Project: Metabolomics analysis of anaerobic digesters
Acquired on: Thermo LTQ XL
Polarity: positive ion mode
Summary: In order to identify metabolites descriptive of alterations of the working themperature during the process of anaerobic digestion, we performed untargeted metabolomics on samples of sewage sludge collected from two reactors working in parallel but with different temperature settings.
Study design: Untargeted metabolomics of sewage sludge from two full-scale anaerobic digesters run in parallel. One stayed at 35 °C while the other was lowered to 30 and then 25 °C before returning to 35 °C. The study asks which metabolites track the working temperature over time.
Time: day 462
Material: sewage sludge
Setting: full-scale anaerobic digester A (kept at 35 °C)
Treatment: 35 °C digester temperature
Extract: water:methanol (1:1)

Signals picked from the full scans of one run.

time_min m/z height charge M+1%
7.58 79.989 3.5e5 - -
7.58 64.015 2.6e5 - -
7.58 155.154 3.0e4 - -
7.58 286.118 2.4e4 - -
7.58 59.060 1.6e4 - -
7.60 398.002 1.1e4 - -
7.61 60.044 3.8e5 - -
7.61 165.109 9.3e4 - -
7.61 164.107 3.9e4 - -
7.61 164.106 2.7e4 - -
7.61 247.209 1.9e4 - -
7.61 286.106 1.6e4 - -
7.61 83.060 1.2e4 - -
7.61 438.379 1.0e4 - -
7.61 246.242 8.4e3 - -
7.63 696.437 1.4e4 - -
7.63 326.067 1.2e4 - -
7.63 289.097 1.2e4 - -
7.63 194.593 9.4e3 - -
7.63 114.893 7.7e3 - -
7.64 364.091 1.0e4 - -
7.67 161.107 4.1e4 - -
7.67 144.080 2.0e4 - -
7.69 717.366 8.7e3 - -
7.70 192.141 2.6e4 - -
7.70 111.091 1.4e4 - -
7.70 98.918 8.1e3 - -
7.72 96.921 1.1e4 - -
7.72 204.141 1.1e4 - -
7.73 74.096 8.8e4 - -
7.73 330.336 9.9e3 - -
7.73 679.489 9.6e3 - -
7.73 289.112 8.6e3 - -
7.76 60.044 4.0e5 - -
7.76 64.015 3.2e5 - -
7.76 246.206 1.5e5 - -
7.76 344.254 1.2e4 - -
7.76 482.406 7.6e3 - -
7.78 146.094 1.6e4 - -
7.78 180.978 1.4e4 - -
7.78 164.118 1.2e4 - -
7.78 124.086 1.1e4 - -
7.78 391.284 9.8e3 - -
7.79 379.248 2.0e4 - -
7.79 232.190 1.3e4 - -
7.79 389.713 9.5e3 - -
7.79 69.044 9.3e3 - -
7.79 82.970 8.7e3 - -
7.81 326.068 8.6e3 - -
7.81 101.074 7.6e3 - -
7.82 411.321 9.2e3 - -
7.82 330.336 8.0e3 - -
7.84 192.141 3.1e4 - -
7.84 102.074 2.8e4 - -
7.85 97.076 7.9e3 - -
7.85 309.098 7.7e3 - -
7.87 372.347 1.0e4 - -
7.88 60.044 4.0e5 - -
7.88 164.140 9.4e3 - -
7.88 295.165 8.1e3 - -
7.88 265.154 7.8e3 - -
7.88 145.096 7.0e3 - -
7.88 82.052 6.9e3 - -
7.90 263.142 1.3e4 - -
7.90 463.305 8.6e3 - -
7.90 194.590 7.5e3 - -
7.91 328.321 9.8e3 - -
7.91 146.099 7.2e3 - -
7.93 401.261 2.3e4 2 49
7.93 199.180 1.1e4 - -
7.94 325.073 1.4e4 - -
7.94 268.098 1.2e4 - -
7.94 104.106 7.3e3 - -
7.96 411.726 1.8e4 - -
7.96 230.139 7.5e3 - -
7.97 419.276 2.3e4 - -
7.99 164.102 1.7e4 - -
7.99 500.379 1.1e4 - -
7.99 95.060 1.0e4 - -
7.99 123.087 8.3e3 - -
7.99 380.300 7.4e3 - -
8.00 81.987 2.0e4 - -
8.02 164.079 9.7e3 - -
8.02 225.134 7.1e3 - -
8.03 245.185 9.3e4 1 11
8.03 453.343 6.1e4 2 53
8.03 138.091 4.3e4 - -
8.03 472.315 4.3e4 2 33
8.03 475.325 1.4e4 - -
8.03 483.312 1.4e4 2 51
8.03 121.064 1.3e4 - -
8.03 412.778 1.1e4 2 60
8.03 326.065 9.6e3 - -
8.03 464.334 9.2e3 - -
8.03 378.321 7.6e3 - -
8.05 433.738 1.2e4 - -
8.05 105.042 9.4e3 - -
8.06 60.044 3.6e5 - -
8.06 423.274 3.2e4 2 37
8.06 402.313 1.4e4 - -
